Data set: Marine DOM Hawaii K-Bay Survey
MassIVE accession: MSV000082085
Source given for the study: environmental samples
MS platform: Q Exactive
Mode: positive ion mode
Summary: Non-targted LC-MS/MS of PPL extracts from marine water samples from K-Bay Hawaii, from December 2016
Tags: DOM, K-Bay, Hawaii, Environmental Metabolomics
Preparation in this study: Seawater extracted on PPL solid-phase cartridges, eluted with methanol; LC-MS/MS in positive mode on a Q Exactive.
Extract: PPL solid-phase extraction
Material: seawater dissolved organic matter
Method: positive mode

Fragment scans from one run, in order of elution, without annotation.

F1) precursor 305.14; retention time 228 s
very strong: [83.0492 / 93.0700 / 97.0648 / 105.0698 / 107.0856 / 109.0648 / 135.0803 / 145.1013 / 157.1014 / 171.1167 / 173.0958 / 189.0911 / 199.1115 / 245.1263 / 287.1348 / 288.0872 / 288.1236 / 288.1592]

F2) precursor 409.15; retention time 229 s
very strong: [409.1468]
strong: [215.1074 / 283.1325 / 299.1276 / 327.1230 / 329.1394 / 345.1347 / 346.1326 / 347.1520 / 363.1460 / 364.1410 / 373.1281 / 374.1222 / 375.1472 / 391.1406 / 392.1329 / 393.1116]
medium: [285.1114]

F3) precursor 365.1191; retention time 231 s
very strong: [365.1219]
strong: [157.1014 / 199.1114 / 213.1273 / 215.1067 / 227.1065 / 255.1370 / 283.1324 / 301.1125 / 301.1442 / 319.1196 / 320.1523 / 329.1384 / 347.1123 / 347.1579 / 348.1068 / 348.1465 / 349.1315]

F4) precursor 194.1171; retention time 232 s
very strong: [194.1174]
strong: [135.0440]
medium: [107.0492 / 107.0857 / 135.0801 / 136.0477 / 149.0962 / 176.1069]
weak: [93.0700 / 95.0492 / 105.0699 / 110.0601 / 121.0648 / 121.1012 / 131.0854 / 149.0601 / 150.0914 / 177.0901]

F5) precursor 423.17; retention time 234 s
very strong: [406.1530 / 423.1679]
strong: [93.0699 / 95.0492 / 105.0699 / 123.0804 / 211.1116 / 241.1212 / 269.1171 / 343.1550 / 359.1506 / 361.1249 / 387.1464 / 388.1432 / 389.1202 / 405.1086 / 405.1626 / 407.1304]

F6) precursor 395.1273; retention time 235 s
very strong: [395.1309]
strong: [173.0961 / 285.1120 / 313.1062 / 313.1433 / 315.1225 / 331.1174 / 332.1475 / 333.1333 / 349.1270 / 359.1105 / 360.1487 / 361.1289 / 377.1198 / 377.1713 / 378.1134 / 378.1587 / 379.1376]

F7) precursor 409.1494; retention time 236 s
very strong: [409.1443]
strong: [257.1162 / 269.1176 / 283.1319 / 299.1273 / 327.1229 / 329.1380 / 345.1342 / 346.1320 / 347.1525 / 357.1357 / 364.1412 / 373.1265 / 374.1259 / 375.1466 / 391.1378 / 392.1300 / 393.1585]

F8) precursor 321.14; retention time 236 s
very strong: [157.1015 / 159.1172 / 215.1066 / 229.1223 / 257.1159 / 275.1307 / 303.1269 / 304.1191 / 304.1557]
strong: [119.0856 / 135.0802 / 145.1015 / 149.0964 / 173.0962 / 187.1109 / 211.1120 / 258.1127 / 276.1247]

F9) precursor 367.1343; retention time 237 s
very strong: [367.1372]
strong: [201.0905 / 215.1068 / 229.1225 / 257.1165 / 285.1121 / 287.1277 / 303.1229 / 304.1202 / 305.1385 / 321.1342 / 331.1181 / 332.1150 / 333.1335 / 349.1297 / 350.1221 / 350.1652 / 351.1454]

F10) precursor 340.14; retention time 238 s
very strong: [189.0912 / 203.1069 / 231.1013 / 259.0960 / 259.1331 / 277.1069 / 295.1176 / 305.1016 / 322.1297 / 323.1128 / 323.1496 / 340.1415]
strong: [145.1010 / 173.0959 / 187.1121 / 249.1115 / 287.0935 / 305.1376]

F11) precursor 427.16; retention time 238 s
very strong: [329.1380 / 347.1121 / 347.1500 / 365.1196 / 375.1005 / 375.1470 / 393.1098 / 393.1625 / 411.1192]
strong: [215.1062 / 243.1024 / 255.1023 / 257.1177 / 283.1322 / 301.1057 / 301.1426 / 319.1179 / 357.1341]

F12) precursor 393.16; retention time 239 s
very strong: [393.1551]
strong: [83.0494 / 97.0285 / 105.0700 / 141.0462 / 143.0850 / 153.0546 / 157.1007 / 261.0797 / 283.1326 / 329.1398 / 330.1368 / 347.1511 / 348.1446 / 358.1292 / 375.0990 / 375.1453 / 376.1411]

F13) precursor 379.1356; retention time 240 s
very strong: [379.1378]
strong: [241.1234 / 315.1228 / 333.1346 / 343.1576 / 361.1263 / 362.1196 / 362.1662 / 363.1463]
medium: [157.1003 / 199.1108 / 227.1078 / 269.1169 / 317.1401 / 334.1297 / 344.1141 / 345.1353 / 361.1678]

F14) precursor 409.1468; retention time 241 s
very strong: [409.1438]
strong: [211.1112 / 241.1224 / 283.1323 / 285.1125 / 299.1279 / 327.1216 / 329.1393 / 345.1340 / 346.1303 / 347.1498 / 357.1339 / 373.1271 / 374.1259 / 375.1473 / 391.1395 / 392.1308 / 393.1605]

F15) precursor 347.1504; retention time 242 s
very strong: [243.1001 / 285.1128 / 303.1242 / 331.1205 / 332.1145 / 332.1518]
strong: [119.0856 / 173.0964 / 183.1170 / 215.1068 / 229.1226 / 241.1223 / 257.1170 / 285.1485 / 286.1454 / 304.1201 / 313.1448 / 331.1583]

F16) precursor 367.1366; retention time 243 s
very strong: [367.1366]
strong: [187.1118 / 201.0905 / 229.1220 / 257.1177 / 259.1329 / 269.1170 / 285.1118 / 287.1280 / 303.1222 / 304.1210 / 321.1349 / 331.1174 / 333.1327 / 349.1292 / 350.1240 / 350.1633 / 351.1448]

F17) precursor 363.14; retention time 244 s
very strong: [363.1445]
strong: [95.0494 / 109.0647 / 299.1283 / 317.1395 / 345.1377 / 346.1308 / 346.1687]
medium: [83.0493 / 95.0856 / 149.0236 / 157.1010 / 211.1115 / 215.1070 / 225.0913 / 225.1277 / 300.1255 / 318.1361]

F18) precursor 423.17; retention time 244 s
very strong: [423.1653]
strong: [95.0495 / 107.0857 / 299.1268 / 313.1439 / 341.1386 / 343.1171 / 359.1499 / 361.1247 / 371.1128 / 378.1581 / 387.1463 / 388.1442 / 389.1169 / 405.1170 / 405.1597 / 406.1527 / 407.1285]

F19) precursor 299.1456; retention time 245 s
very strong: [299.1453]
medium: [109.0649 / 119.0856 / 121.1009 / 145.1014 / 163.0756 / 175.1114 / 189.0906 / 191.1061 / 207.1008 / 219.1017 / 235.0970 / 237.1113 / 247.1327 / 265.1067 / 265.1429 / 282.1345 / 283.1172]

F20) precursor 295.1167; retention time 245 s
very strong: [295.1159]
strong: [105.0697 / 119.0860 / 124.0756 / 145.1008 / 147.0804 / 159.1169 / 161.0958 / 173.0970 / 189.0909 / 203.1069 / 231.1017 / 249.1104 / 250.1072 / 277.1064 / 277.1516 / 278.1027 / 278.1387]

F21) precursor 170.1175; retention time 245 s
very strong: [83.0857 / 97.1012 / 107.0855 / 125.0961 / 170.1175]
strong: [79.0544 / 89.0710 / 93.0699 / 100.1121 / 124.1120 / 135.0803 / 142.1227 / 142.1463 / 153.0910]
medium: [81.0700 / 86.0601 / 111.0805 / 152.1068]

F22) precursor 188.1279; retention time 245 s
very strong: [170.1175]
strong: [97.1012 / 107.0855 / 125.0960 / 135.0803 / 142.1227 / 153.0910]
medium: [79.0544 / 83.0857 / 93.0698 / 124.1120 / 126.0993 / 152.1069 / 171.1207]
weak: [81.0700 / 98.1044 / 108.0888 / 109.1012]

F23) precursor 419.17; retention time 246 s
very strong: [419.1749]
strong: [95.0494 / 119.0854 / 123.0805 / 135.0803 / 321.1341 / 367.1381 / 385.1459 / 401.1209 / 401.1627 / 402.1188 / 402.1608]
medium: [105.0702 / 109.0647 / 161.0967 / 163.0751 / 189.0914 / 384.1450]

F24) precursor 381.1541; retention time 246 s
very strong: [364.1404 / 381.1526]
strong: [145.1011 / 173.0957 / 229.1216 / 257.1180 / 271.1325 / 273.1125 / 299.1270 / 301.1429 / 317.1383 / 318.1356 / 345.1361 / 346.1329 / 347.1133 / 347.1486 / 363.1465 / 365.1211]

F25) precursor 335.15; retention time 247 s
very strong: [335.1500]
strong: [229.1206 / 271.1335 / 290.1413 / 317.1034 / 317.1415 / 318.1360]
medium: [97.0648 / 109.0650 / 125.0597 / 143.0855 / 145.1013 / 151.0751 / 215.1075 / 243.1375 / 271.0997 / 272.1291 / 289.1438]

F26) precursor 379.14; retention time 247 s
very strong: [379.1374]
strong: [315.1226 / 333.1349 / 345.1374 / 361.1263 / 362.1212 / 362.1677]
medium: [157.1018 / 227.1068 / 241.1222 / 287.1277 / 297.1110 / 316.1208 / 317.1382 / 343.1178 / 344.1526 / 361.1742 / 363.1481]

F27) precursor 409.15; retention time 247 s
very strong: [327.1223 / 329.1389 / 345.1335 / 347.1486 / 357.1336 / 363.1409 / 373.1245 / 375.1451 / 391.1394 / 392.1299 / 393.1583]
strong: [109.0649 / 201.0911 / 215.1059 / 243.1021 / 283.1325 / 299.1277 / 392.1832]

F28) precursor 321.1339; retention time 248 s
very strong: [321.1334]
strong: [157.1010 / 276.1246 / 277.1547 / 287.1390 / 303.1257 / 304.1180 / 304.1556]
medium: [135.0804 / 145.1013 / 159.0809 / 159.1168 / 187.1116 / 229.1226 / 232.1331 / 257.1181 / 275.1306 / 303.1621]

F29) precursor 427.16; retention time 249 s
very strong: [329.1380 / 347.1132 / 347.1483 / 375.1011 / 375.1461 / 393.1162 / 393.1556]
strong: [257.1172 / 285.1116 / 301.1068 / 301.1427 / 317.1381 / 329.1008 / 345.1329 / 357.1337 / 365.1220 / 392.1379 / 411.1193]

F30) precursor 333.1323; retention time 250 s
very strong: [333.1322]
strong: [299.1134]
medium: [93.0699 / 95.0492 / 97.0648 / 107.0856 / 109.0647 / 139.0752 / 199.1120 / 207.1019 / 227.1069 / 235.0959 / 253.1064 / 281.1026 / 287.1273 / 315.1243 / 316.1190 / 316.1583]

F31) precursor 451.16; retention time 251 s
very strong: [95.0492 / 109.0647 / 113.0593 / 159.0804 / 189.0928 / 239.1061 / 369.1322 / 371.1105 / 371.1481 / 387.1457 / 388.1439 / 415.1401 / 416.1374 / 417.1601 / 433.1497 / 434.1428 / 435.1703 / 447.3463]

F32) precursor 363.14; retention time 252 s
very strong: [363.1447]
strong: [299.1284 / 317.1405 / 345.1333 / 346.1298 / 346.1688]
medium: [83.0494 / 95.0492 / 109.0644 / 157.1017 / 173.0964 / 187.1120 / 229.1236 / 257.1175 / 271.1320 / 300.1258 / 318.1368 / 327.1226]

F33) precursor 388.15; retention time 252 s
very strong: [307.1171 / 325.1263 / 335.1120 / 335.1491 / 353.1233]
strong: [95.0492 / 109.0649 / 147.0804 / 171.1171 / 173.0963 / 191.1066 / 243.1016 / 261.1099 / 289.1069 / 289.1427 / 317.1010 / 317.1375 / 353.1604]

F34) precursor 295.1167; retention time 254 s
very strong: [295.1155]
strong: [119.0856 / 133.1011 / 161.0963 / 203.1063 / 231.1018 / 249.1105 / 250.1070 / 250.1423 / 277.1050 / 278.1035 / 278.1385]
medium: [159.1173 / 173.0962 / 175.1114 / 189.0915 / 189.1264 / 231.1375]

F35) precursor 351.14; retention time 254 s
very strong: [351.1432]
strong: [199.1115 / 241.1222 / 287.1279 / 288.1248 / 305.1385 / 315.1222 / 333.1350 / 334.1301 / 334.1663]
medium: [157.1012 / 159.1172 / 187.1123 / 245.1157 / 259.1324 / 269.1169 / 289.1443 / 306.1354]

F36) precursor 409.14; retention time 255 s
very strong: [409.1400]
strong: [241.1227 / 271.1333 / 283.1302 / 299.1273 / 301.1438 / 327.1227 / 329.1385 / 345.1344 / 346.1307 / 347.1494 / 357.1339 / 363.1429 / 373.1251 / 375.1464 / 391.1360 / 392.1303 / 393.1582]

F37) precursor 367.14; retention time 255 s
very strong: [367.1362]
strong: [187.1115 / 215.1074 / 229.1225 / 243.1386 / 257.1166 / 259.1335 / 275.1272 / 285.1117 / 287.1275 / 303.1220 / 305.1384 / 331.1180 / 333.1332 / 349.1293 / 350.1237 / 350.1627 / 351.1452]

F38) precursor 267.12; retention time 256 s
very strong: [267.1198]
strong: [107.0856 / 109.0647 / 119.0853 / 121.1012 / 123.0804 / 133.1011 / 147.0803 / 161.0961 / 175.1122 / 189.0909 / 203.1068 / 204.1011 / 221.1160 / 222.1121 / 249.1111 / 250.1068 / 250.1435]

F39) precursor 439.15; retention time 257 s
very strong: [359.1490 / 405.1602 / 421.1469 / 423.1183 / 439.1462]
strong: [287.1278 / 295.1322 / 297.1117 / 313.1419 / 329.1383 / 341.1383 / 357.1324 / 375.1451 / 377.1227 / 387.1047 / 404.1316 / 405.1149 / 422.1470]

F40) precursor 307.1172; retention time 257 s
very strong: [307.1159]
strong: [157.1017 / 159.0799 / 159.1167 / 173.0954 / 201.0912 / 215.1071 / 243.1003 / 243.1381 / 261.1136 / 289.1441 / 290.1024 / 290.1393]
medium: [131.0857 / 145.1014 / 262.1086 / 263.1386 / 289.1090]

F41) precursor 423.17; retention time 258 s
very strong: [341.1389 / 359.1497 / 361.1679 / 387.1445 / 388.1417 / 389.1158 / 389.1678 / 405.1584 / 406.1486 / 407.1281]
strong: [109.0650 / 227.1064 / 297.1113 / 315.1586 / 343.1195 / 360.1479 / 361.1280 / 371.1497]

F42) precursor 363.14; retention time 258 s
very strong: [363.1440]
strong: [299.1277 / 317.1404 / 318.1349 / 345.1349 / 345.1728 / 346.1292]
medium: [95.0492 / 100.0759 / 109.0650 / 119.0856 / 133.1013 / 149.0236 / 171.1171 / 211.1124 / 253.1228 / 300.1262 / 346.1671]

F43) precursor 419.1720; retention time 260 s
very strong: [81.0700 / 83.0492 / 93.0700 / 95.0491 / 95.0857 / 105.0701 / 121.0648 / 123.0805 / 133.1013 / 147.0809 / 151.0757 / 303.1223 / 321.1331 / 349.1287 / 367.1400 / 401.1203 / 401.1649 / 402.1540]

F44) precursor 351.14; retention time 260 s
very strong: [351.1429]
strong: [245.1164 / 287.1279 / 305.1380 / 306.1363 / 333.1346 / 334.1296 / 334.1676]
medium: [159.1169 / 171.1168 / 229.1215 / 241.1214 / 259.1325 / 269.1170 / 289.1432 / 315.1232 / 316.1188 / 335.1512]

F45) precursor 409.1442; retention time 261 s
very strong: [409.1459]
strong: [83.0494 / 283.1324 / 285.1121 / 299.1276 / 327.1220 / 329.1381 / 345.1338 / 347.1487 / 357.1328 / 363.1439 / 373.1286 / 374.1664 / 375.1449 / 391.1335 / 391.1788 / 392.1292 / 393.1579]

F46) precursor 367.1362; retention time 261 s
very strong: [367.1364]
strong: [157.1013 / 173.0959 / 215.1071 / 229.1227 / 257.1170 / 259.1323 / 275.1282 / 287.1277 / 303.1227 / 305.1382 / 315.1218 / 331.1176 / 333.1329 / 349.1290 / 350.1222 / 350.1649 / 351.1451]

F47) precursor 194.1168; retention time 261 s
very strong: [135.0440 / 194.1174]
medium: [107.0492 / 107.0854 / 121.1009 / 131.0855 / 135.0805 / 136.0473 / 149.0961 / 177.0908]
weak: [93.0699 / 95.0492 / 105.0698 / 109.0649 / 121.0647 / 135.1164 / 137.0601 / 149.0601]

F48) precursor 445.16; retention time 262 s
very strong: [445.1664]
strong: [95.0492 / 135.0805 / 163.0757 / 301.1439 / 329.1377 / 337.1267 / 347.1166 / 347.1454 / 355.1373 / 365.1201 / 365.1607 / 375.1445 / 393.1077 / 393.1605 / 405.1545 / 411.1259 / 411.1654]

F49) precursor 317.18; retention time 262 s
very strong: [317.1790]
strong: [81.0701 / 93.0698 / 95.0855 / 237.1122 / 255.1211 / 265.1066 / 283.1171]
medium: [83.0494 / 107.0855 / 121.0649 / 121.1010 / 123.0803 / 131.0851 / 135.0802 / 149.0963 / 191.1075 / 301.1263]

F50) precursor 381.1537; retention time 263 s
very strong: [317.1381 / 347.1493 / 363.1452 / 381.1525]
strong: [157.1012 / 211.1113 / 229.1222 / 243.1022 / 257.1176 / 271.1321 / 299.1271 / 301.1427 / 319.1212 / 319.1505 / 345.1335 / 347.1122 / 364.1400 / 365.1620]

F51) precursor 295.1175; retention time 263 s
very strong: [295.1153]
strong: [107.0854 / 109.0645 / 119.0855 / 157.1015 / 159.1171 / 161.0963 / 175.1117 / 189.0909 / 203.1064 / 231.1017 / 249.1097 / 250.1428 / 277.1060 / 277.1429 / 278.1030 / 278.1369 / 278.1586]

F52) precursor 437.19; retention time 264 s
very strong: [437.1850]
strong: [119.0856 / 225.1281 / 269.1167 / 311.1288 / 313.1418 / 327.1218 / 327.1604 / 357.1324 / 373.1290 / 373.1659 / 375.1439 / 385.1271 / 402.1646 / 403.1341 / 419.1345 / 420.1754 / 421.1484]

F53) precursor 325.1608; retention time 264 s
very strong: [325.1613]
medium: [215.1071 / 217.1223 / 245.1169 / 261.1118 / 279.1208 / 291.1217 / 307.1165 / 308.1121 / 308.1498 / 309.1321]
weak: [175.1122 / 187.1117 / 191.1063 / 219.1010 / 233.1167 / 243.1009 / 262.1087]

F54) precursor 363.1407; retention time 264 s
very strong: [363.1427]
strong: [299.1271 / 317.1395 / 345.1355 / 346.1306]
medium: [95.0491 / 109.0649 / 119.0856 / 121.0648 / 131.0857 / 157.1012 / 161.0960 / 171.1170 / 185.0966 / 257.1166 / 318.1354 / 327.1237 / 346.1678]

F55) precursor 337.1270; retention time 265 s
very strong: [337.1258]
strong: [145.1010 / 159.1166 / 171.1172 / 185.0957 / 187.1118 / 245.1157 / 273.1116 / 273.1482 / 274.1093 / 291.1226 / 292.1205 / 292.1546 / 301.1424 / 319.1182 / 319.1558 / 320.1147 / 320.1502]

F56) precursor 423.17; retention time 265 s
very strong: [95.0492 / 109.0650 / 211.1116 / 299.1278 / 313.1422 / 341.1385 / 343.1169 / 343.1580 / 359.1505 / 360.1489 / 361.1272 / 378.1576 / 387.1427 / 389.1172 / 389.1668 / 405.1547 / 406.1505 / 407.1268]

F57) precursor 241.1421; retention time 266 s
very strong: [101.0233 / 223.1329 / 241.1427]
strong: [85.0285 / 107.0856 / 121.1012 / 123.1167 / 165.0908 / 224.1348]
medium: [81.0700 / 109.0648 / 121.0648 / 123.0805 / 125.0960 / 149.0962 / 177.0908 / 181.0859 / 205.1228]

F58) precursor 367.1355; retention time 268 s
very strong: [367.1367]
strong: [173.0956 / 187.1119 / 201.0912 / 215.1071 / 229.1221 / 243.1015 / 257.1173 / 287.1275 / 303.1223 / 305.1378 / 315.1219 / 331.1177 / 333.1332 / 349.1261 / 350.1213 / 350.1654 / 351.1450]

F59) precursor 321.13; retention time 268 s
very strong: [321.1320]
strong: [303.1257 / 304.1198 / 304.1551]
medium: [109.0648 / 145.1015 / 157.1014 / 159.1171 / 161.0959 / 173.0963 / 187.1112 / 215.1066 / 229.1221 / 257.1162 / 257.1550 / 275.1278 / 276.1245 / 303.1609]

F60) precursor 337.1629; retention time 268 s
very strong: [337.1635]
strong: [157.1009 / 171.1168 / 189.0908 / 203.1064 / 231.1378 / 245.1170 / 273.1110 / 273.1468 / 291.1240 / 292.1519 / 301.1072 / 301.1431 / 319.1179 / 319.1562 / 320.1181 / 320.1505 / 321.1324]
